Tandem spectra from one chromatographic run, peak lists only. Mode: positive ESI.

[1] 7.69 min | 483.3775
strong (>30%): 483.3788 481.3594
medium (5-30%): 192.1131 305.2909 265.2359
weak (<5%): 133.0862 135.0941 305.2149 406.7397 480.1457 481.2949 175.0934 173.1444 481.2570 284.8907 97.0982 371.2236 171.1084 247.1503 464.3463 76.0413 125.0582 308.2982 119.0857 246.0738 277.2165 421.3763 207.1764

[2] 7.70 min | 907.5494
strong (>30%): 907.5500
medium (5-30%): 905.6194 523.3593
weak (<5%): 141.1701 85.1003 524.3603 87.0471 904.6370 357.2715 903.9622 117.1006 445.3146 863.5787 97.1039 599.3682 487.3215 707.5081 897.3995 594.9588 719.3574 493.2520 574.9604 885.5169 109.1002 887.5096 547.1962 778.3430 866.0470

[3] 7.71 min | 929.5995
strong (>30%): 929.5977
medium (5-30%): 533.3613 551.3088 367.1183 411.1343 471.3275 383.2811 489.3368 445.3156 926.4926 409.1036 577.3827 908.6202
weak (<5%): 534.3719 926.5724 405.2943 467.3659 552.3209 927.6786 559.3871 182.1157 545.3396 619.7365 323.0895 259.1169 437.2249 279.0640 491.3608

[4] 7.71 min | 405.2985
strong (>30%): 405.2956
medium (5-30%): 403.2808
weak (<5%): 163.0707 195.1146 120.0806 133.0856 281.2479 238.8596 138.0086 257.2189 90.0557 223.1216 351.2997 191.0871 308.7225 364.1660 185.0780 241.1632 187.1104 333.0952 355.2603 169.1274 293.1241 355.3398 360.3370

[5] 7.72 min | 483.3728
strong (>30%): 481.3646
medium (5-30%): 481.2486 166.1311 151.1422 481.5515 480.4869 121.0328 447.0811 239.0383 171.1045 419.2298 143.1089 97.1052 189.1058 87.0414 227.1296 101.0773 307.2550 377.2209 83.0884 335.7647 467.3239 127.0708 147.1104 207.0551 465.3519 99.1167 139.1522

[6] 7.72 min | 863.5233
strong (>30%): 863.5250
medium (5-30%): 551.3209 552.3154 357.2840
weak (<5%): 358.2804 355.2672 357.2564 860.4786 275.0864 155.9650 459.2068 749.5684 295.2272 445.3031 483.3749 730.5539 549.3834 766.5630 171.0935 338.2125 765.5818 144.1192 245.0174 337.1064 337.2701 233.1979 306.0877 553.3378

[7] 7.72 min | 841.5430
strong (>30%): 841.5377
medium (5-30%): 445.3133 367.1124 427.3067 837.5793 357.2608 401.2895 489.3615 323.0836 455.1804
weak (<5%): 411.1387 549.1772 146.9777 533.3765 838.5971 383.2868 551.2952 525.3625 313.2369 481.2542 523.3508 287.1469 305.2900 123.1149 339.2619 446.3230 142.9494 507.2729

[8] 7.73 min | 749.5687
strong (>30%): 357.2796 358.2813
medium (5-30%): 713.5374 731.5175 339.2686 446.3202 375.2899 714.5618 401.2876 365.1307 247.1689 359.2812 747.4899 337.1002 163.1482 229.1967 464.2563 133.0872
weak (<5%): 149.1343 89.8749 189.1628 211.1053 732.5292 383.2778 445.3073 715.5600 83.0879 694.5261

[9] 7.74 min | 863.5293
strong (>30%): 863.5237
medium (5-30%): 357.2750 551.3138
weak (<5%): 413.2021 358.2831 552.3160 861.5794 749.4706 489.3470 401.2752 553.3220 400.2930 414.3040 445.3107 731.4939 765.5496 859.6168 355.2632 731.5480 860.5169 355.2858 551.3589 207.1454 861.4911 257.0822 395.2022 859.5715 367.2066

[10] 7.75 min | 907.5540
strong (>30%): 907.5514
weak (<5%): 401.2867 593.3356 533.3533 316.3012 593.3062 489.3408 904.6058 594.3244 169.0263 627.4711 904.6619 323.9871 597.4384 668.3935 903.6374 706.5203 903.5901 326.1105 804.8288 105.0704 447.2105 821.9238 869.3963 905.2426 817.7216 903.5418 293.2138

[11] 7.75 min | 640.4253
strong (>30%): 640.4307
medium (5-30%): 337.0952 325.2031 637.4141 115.0741 338.1082 637.9783 157.1207 631.4271 214.1341 637.4976 272.1792 387.2346 638.4575 301.2018 89.0645 243.1534 164.9341
weak (<5%): 85.1044 389.2773 524.8121 269.1205 323.1380 233.1801 197.1594 302.2152 561.3461 193.1082

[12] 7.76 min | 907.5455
strong (>30%): 907.5470
weak (<5%): 593.3256 904.6075 357.2742 904.5765 904.6780 594.3294 401.2824 203.1294 482.0748 547.2957 903.4810 675.4393 905.9136 446.3224 485.2350 575.4250 738.4566 875.4519 905.6222 143.1063 445.2436 121.0618 89.0589 755.5220 870.6817 96.0544 415.2033

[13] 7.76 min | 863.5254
strong (>30%): 863.5253
weak (<5%): 861.5903 133.0882 401.2910 445.3149 357.2720 358.2784 551.3149 861.5035 337.0924 355.2650 861.5351 861.6351 859.5445 547.2740 476.3448 415.1791 293.8317 552.3139 851.0656 163.1469 341.1476 426.3848 859.9002 442.1978 548.4561 580.4556 89.0602

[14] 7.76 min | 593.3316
strong (>30%): 593.3297
medium (5-30%): 591.3990 101.0614 236.1516 591.3333 582.3708 177.1125 537.2648 357.2547 512.1868 590.6291 420.3530 151.1098 383.2030 533.4365 583.3801 106.0508 250.0750 115.0671 340.1779 345.2432 371.2493
weak (<5%): 476.3398 507.6721 147.1199 378.3374 511.9890 111.1137

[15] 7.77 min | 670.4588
strong (>30%): 670.4534
medium (5-30%): 668.5178 667.4675 667.5050 117.0892 244.1703 311.2089 169.0226 325.1984 235.1918 667.3824 667.9593 273.1727 365.1337 302.7105 314.2372 353.2729 615.2942 668.3455
weak (<5%): 164.9372 421.2888 657.9208 255.1630 283.2230 619.8860 271.1335 331.2245 360.2147

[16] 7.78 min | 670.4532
strong (>30%): 670.4584
medium (5-30%): 668.5066 667.5076 117.0912 175.1308 667.9839 233.1729 659.4708 668.4504
weak (<5%): 659.9729 667.4429 365.1304 313.1910 331.2214 81.0294 215.1535 371.2335 447.2888 149.0480 302.2042 239.1904 288.2584 391.1476 163.1072 563.3771 216.1460 668.5983 177.1425

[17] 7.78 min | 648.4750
strong (>30%): 337.1051 175.1332 117.0896
medium (5-30%): 204.1558 338.1093 115.0718 291.2202 645.4704 233.1675 87.0420 166.1250 645.4254 597.2845 101.0961
weak (<5%): 159.0215 253.2117 262.2005 234.1776 266.2890 108.0858 619.3629 177.1664 172.8876 289.2038 499.2145 641.9072 378.3372 157.1229

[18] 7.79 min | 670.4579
strong (>30%): 670.4567
medium (5-30%): 667.5115 117.0910 667.9830 668.5052 186.1245 175.1316 234.1772
weak (<5%): 215.1447 273.1871 233.1793 325.2033 255.1615 194.1125 365.1381 81.0314 331.7323 366.1504 667.2300 366.1318 238.8377 563.3777 331.2221 448.2907 660.9683 445.2742 231.1762 351.7873

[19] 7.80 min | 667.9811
strong (>30%): 665.4350 666.4438 667.9752 117.0916
medium (5-30%): 215.1447 175.1347 244.1686 99.0792 357.2576 273.1837 621.4281 271.2114 401.2926 233.1709 81.0301 186.1250 365.1342 659.9752 203.1431 270.1557 416.3304 278.2319 358.2669 437.2262 279.0696 300.1537 661.4561 295.2235

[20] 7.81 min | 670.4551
strong (>30%): 670.4568
medium (5-30%): 668.4797 117.0915 667.9777 667.5184 215.1438 175.1359
weak (<5%): 365.1382 186.1216 325.2002 233.1798 244.1715 667.4413 429.2944 157.1238 447.2863 115.0727 133.0853 659.4644 273.1868 505.3587 331.2365 445.2832 371.2451 668.2142 183.1191 117.9604 118.0936

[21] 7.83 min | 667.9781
strong (>30%): 665.4375 667.9726 666.4443 117.0917
medium (5-30%): 175.1335 215.1477 357.2626 115.0734 659.4625 325.1996 448.2924 273.1878 389.2515 186.1246 101.0973 447.2859 244.1673 125.0995 274.1725 331.2429 349.8861 563.3732 133.0893 299.7362 292.2191 389.2775 659.9169 270.7166

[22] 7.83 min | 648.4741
strong (>30%): 337.1050 175.1345 117.0905
medium (5-30%): 233.1750 137.1065 338.1147 204.1555 118.0940 99.0803 157.1204 146.1131 108.0883 349.2571 262.1941 291.1938 291.2179 645.3894 87.0426 253.1950 337.2374
weak (<5%): 195.1495 116.0798 645.4743 549.2620 425.3063 115.0748 205.0158 646.2857

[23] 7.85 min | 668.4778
strong (>30%): 665.4346 668.4742 666.4442 233.1771
medium (5-30%): 215.1474 273.1913 302.2099 186.1228 108.0874 357.2542 325.2014 117.0886 81.0313 358.2698 157.1051 666.3331 563.3797 447.2952 157.1208 244.1696 389.2685 665.9979 621.4225 418.2973 657.4769 313.2345 448.3017 506.3401

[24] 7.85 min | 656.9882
strong (>30%): 186.1241 233.1759 117.0911 175.1343 244.1629 273.1894 215.1417
medium (5-30%): 99.0794 621.4178 505.3386 115.0763 371.2366 291.2182 389.2469 390.2521 302.2034 337.1079 447.3010 176.1390 367.2739 131.0782 141.1559 563.3757 331.2284 157.1214 240.1417 81.0311 83.0509

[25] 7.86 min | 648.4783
strong (>30%): 337.1038 175.1354 108.0862
medium (5-30%): 117.0902 204.1542 338.1111 645.4974 233.1783 291.2184 157.1223 137.1030 146.1108 79.0639
weak (<5%): 646.4962 195.1440 271.1987 599.4380 347.2395 83.0844 645.4286 101.0956 367.2731 262.7362 425.7162 243.2949 81.0676 337.3423 159.1410

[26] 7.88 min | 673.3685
strong (>30%): 670.4568 670.9623 671.4598
medium (5-30%): 673.3652 669.9550
weak (<5%): 407.2025 671.4045 670.3355 670.8365 669.4312 671.3571 408.2072 617.2687 498.3732 633.9688

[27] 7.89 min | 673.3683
strong (>30%): 670.4568 670.9598 673.3754 671.4560
medium (5-30%): 669.9484 670.4006
weak (<5%): 669.4403 407.2016 671.3811 670.3082 337.0929 101.0720

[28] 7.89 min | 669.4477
strong (>30%): 669.4492
medium (5-30%): 407.1999 666.4302 302.2118 667.5120 215.1464 667.4442 117.0906 244.1678 175.1368 447.2924 365.1285 279.0125 302.7080 325.1961 563.3751 157.0981 273.1883 479.3260 233.1716 666.9672 387.1122 185.1213 360.2472 331.2147 357.2593 665.4333 257.0230

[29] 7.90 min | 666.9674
strong (>30%): 665.4380
medium (5-30%): 117.0935 365.1383 357.2677 389.2463 302.2010 437.2228 663.4613 664.4713 663.8978 186.1239 175.1316 393.1930 273.1984 242.2980 664.9260 331.2194 107.0838 659.4592 313.2337 549.3424 81.0306 231.1618 430.3956 606.3996 418.2998 612.1628 621.4136

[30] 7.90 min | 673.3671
strong (>30%): 670.4568 670.9604 673.3682 671.4579 669.9531
medium (5-30%): 407.2031 670.8955 669.4449 671.3844
weak (<5%): 670.3246 543.2402 115.0733 301.2323 365.1368 337.1067 87.0442 670.3640 667.8897 183.2088 670.6160 662.8908 233.1744 377.2208 407.1479 618.3000 151.0682 372.3413 408.1966

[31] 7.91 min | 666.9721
strong (>30%): 665.4384
medium (5-30%): 273.1877 272.1795 115.0739 665.3804 215.1504 666.9698 357.2635 663.4633 621.4243 664.4476 214.1391 387.2386 638.3923 117.0926 299.0294 323.0888 505.3493 278.9838 279.0543 393.1931 447.3154 244.1693 312.2974 506.3284 658.4460 369.2078 349.1759

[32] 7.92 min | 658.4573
strong (>30%): 185.1174 115.0739 117.0908 175.1328 186.1254 214.1394 244.1654 81.0304
medium (5-30%): 272.1820 156.0925 331.2149 243.1601 133.0916 233.1715 164.9260 301.2055 643.4437 234.1764 215.1498 445.2733 619.3951 323.0957 279.1161 369.2667 324.2325 563.4011 269.7039 503.3191

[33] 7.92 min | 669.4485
strong (>30%): 669.4470
medium (5-30%): 185.1172 666.4409 667.4631 667.5160 407.2063 666.9703 117.0923 186.1224 243.1773 577.3173 99.0791 244.1726 325.2098 365.1267 505.3396 273.1805 667.4063 401.2151 142.9514 224.7706 251.9382 175.1411 302.2098 389.2507 665.3842 272.1829 217.1372

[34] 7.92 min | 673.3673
strong (>30%): 670.9595 670.4603 673.3627 671.4614 669.9439
medium (5-30%): 407.2052 670.0707 671.1105 499.2302 670.3864 337.1116 669.4561 671.3966 173.1201 175.1337 327.2949 359.1574
weak (<5%): 199.0171 149.0662 203.1288 654.7588 478.3376 657.3666 159.1120 174.0323 271.1596 208.0925 347.1693

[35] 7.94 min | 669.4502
strong (>30%): 669.4481
medium (5-30%): 667.4424 666.4475 115.0761 365.1349 271.0786 401.2078 665.4370 366.1489 666.9764 101.0946 272.1685 667.7405 369.2286 407.1956 243.1581 206.1460 621.4488 133.0843 447.1893 175.1377 311.1976 438.2433 466.7362 560.3474 99.0801 141.0936 274.2012

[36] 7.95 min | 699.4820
strong (>30%): 699.4756
medium (5-30%): 697.4906 696.9960 696.4495 311.2964 118.0925 679.4728 221.0166 271.1254
weak (<5%): 215.1445 198.1323 306.2809 592.5388 601.7821 337.1016 349.1884 157.0984 302.1824 430.9768 186.1245 244.1642 651.2974 681.5309 230.0367 249.0300

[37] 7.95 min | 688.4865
strong (>30%): 215.1449 175.1304 118.0970 429.2867 337.1039 244.1648 186.1273 479.2614 117.0855 373.2245 251.1868 686.9623 685.4822 688.4783 686.7653 193.1196 685.4188 371.2426 686.4371 89.0632 111.1182 186.8679 81.0256 277.0240 303.2620 258.8903
medium (5-30%): 115.0719 365.1463

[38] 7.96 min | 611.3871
strong (>30%): 611.3856
medium (5-30%): 608.9103 87.0428 200.1219 609.4200 117.0902 283.2661 175.1449 101.0615 226.1292 600.9179 344.2300 507.2647 152.1128 573.9751 425.3439 261.1682 300.2740 372.2515 603.1983 592.5041 604.9023 608.4786 588.4190 123.0433 159.1410 77.0392 374.2782

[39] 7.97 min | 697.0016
strong (>30%): 696.9960 117.0892 233.1737
medium (5-30%): 81.0317 215.1484 337.1078 206.7798 688.4796 159.1367 244.1483 447.2945 244.1807 302.2147 101.0727 236.1413 291.2141 314.9707 569.2610 231.1591 579.4290 186.1301 243.1294 253.1745 89.0594 390.2652 583.2992 695.5008 374.8699

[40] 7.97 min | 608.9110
strong (>30%): 87.0418 608.9105
medium (5-30%): 606.4334 606.3941 411.9847 435.3036 507.2931 605.8986 527.8040 291.2258 577.7199 287.6843 605.3937 588.3832 193.1475 164.9204 521.0103 101.0624 203.0856 293.2075 315.2870 417.2419 130.0952 232.0721 273.1877 607.0732 111.0798 200.1169

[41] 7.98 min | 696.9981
strong (>30%): 117.0885 175.1347 233.1746 389.2495 694.5245 696.9985 563.3716 688.4860 447.2879 186.1267 302.2126 273.1908 461.2547
medium (5-30%): 459.3198 311.2910 689.4810 688.9833 661.4500 117.0689 686.5174 81.0297 299.0402 531.3798 291.2083 695.4081 694.4370 138.9851 235.1652

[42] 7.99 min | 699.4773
strong (>30%): 699.4776
medium (5-30%): 697.5051 696.9937 117.0918
weak (<5%): 175.1340 244.1682 688.4930 302.2078 505.3300 447.2965 302.7124 186.1225 313.2018 234.1820 679.4576 696.4398 215.1452 564.3804 311.2867 371.2367 561.3612 233.1733 331.2287 81.0302 291.2142 157.1263 255.1508 697.5866

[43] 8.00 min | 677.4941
strong (>30%): 365.1346 117.0912 175.1351 337.1029 233.1772
medium (5-30%): 137.1060 101.0969 87.0452 338.1116 366.1415 367.1416 291.2165 234.1722 204.1553 365.0920 262.2061 146.1086
weak (<5%): 312.9883 367.2859 378.2785 115.0681 675.4211 118.1002 176.1369 108.0854 251.2034 101.0724 166.1288

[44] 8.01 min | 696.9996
strong (>30%): 697.0022 117.0912 186.1259 505.3301 389.2453
medium (5-30%): 688.4954 244.1648 175.1327 302.2117 273.1897 694.5158 621.4292 215.1469 688.9788 563.3697 233.1796 679.4666 302.7139 503.3203 564.3845 313.1895 331.2334 447.3036 233.1578 390.2581 487.3217 135.1042 176.1342

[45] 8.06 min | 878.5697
strong (>30%): 878.5575 876.5676
medium (5-30%): 415.2779 323.2751 333.2074 81.0687 433.1716 445.2452 791.0233 875.5942 874.4475 484.7020 754.9280 91.0917 233.2881 143.0516 525.2906 757.4133 875.5430 323.0739 365.1301 305.1565 431.3358 491.4430 814.0029 175.1329 183.0583 305.8521

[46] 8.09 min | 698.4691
strong (>30%): 698.4744
medium (5-30%): 696.4897 115.0745 447.3064 117.0905 387.2355 337.1007 99.0824 243.1602 621.4031 563.3739 695.4665 185.1205 186.1245 696.9373 505.3507 696.4434 233.1756 331.2218 389.2553 235.1670 248.0184
weak (<5%): 247.0513 185.0652 688.4757 564.3806 695.9397 347.2575

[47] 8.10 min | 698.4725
strong (>30%): 698.4717
medium (5-30%): 117.0894 695.9930 311.2958 186.1217 115.0753 505.3369 337.1060 81.0311 175.1332 696.5057 695.4940 313.2039 563.3877 101.0943 252.1617 665.3907 562.3481
weak (<5%): 293.2043 301.2000 302.2230 530.4242 696.0878 214.1366 529.3820 695.4288 679.4705 418.2809

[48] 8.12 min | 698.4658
strong (>30%): 698.4725
medium (5-30%): 186.1188 696.4993 233.1760 337.1213 695.9836 214.1350 157.1193 244.1693 695.5155 95.0872 264.1768 157.0677 249.0905 312.2987 368.7302 101.0686 87.0450 396.2354 384.3217 127.0006 243.1457 311.1870 696.5467
weak (<5%): 143.1032 252.1704 509.3815 661.5706

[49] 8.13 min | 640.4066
strong (>30%): 640.4080
medium (5-30%): 637.9344 87.0444 337.1002 638.4379 325.2047 117.0906 326.2029 200.1191 229.1468 637.3538 638.3101
weak (<5%): 397.9897 85.1025 352.2476 635.2488 108.0868 637.4613 638.6142 169.1006 203.1057 242.1434 325.2842 84.0839 145.0890 204.1298 637.1905 311.2212

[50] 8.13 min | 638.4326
strong (>30%): 87.0438 638.4373 337.1074
medium (5-30%): 617.9025 635.4676 635.4304 229.1407 325.1954 635.9547 283.2591 319.2155 88.0468 116.9456 553.2366 326.1992 636.4425 83.0366 95.0058 618.4111 204.1111 313.7303 163.0866 357.1920 505.7850 111.1155 599.4159 99.0850 160.1051

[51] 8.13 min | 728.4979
strong (>30%): 728.4972
medium (5-30%): 724.6136 726.5206 725.6067 117.0922 726.0219 725.4789 175.1319 357.2586 233.1840 719.0289 718.5259
weak (<5%): 201.1636 87.0439 337.1000 99.0769 292.2210 614.7508 186.1248 331.2278 165.0885 718.2065 78.0600 358.2624 291.2204 564.9056

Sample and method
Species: Homo sapiens
Mass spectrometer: maXis
Study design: Stool samples from people who do or do not consume fermented foods were analysed by untargeted LC-MS/MS to find metabolites linked to fermented food consumption. Samples come from a 4-week longitudinal cohort.
Material: feces
Dataset: Danone fermentation study
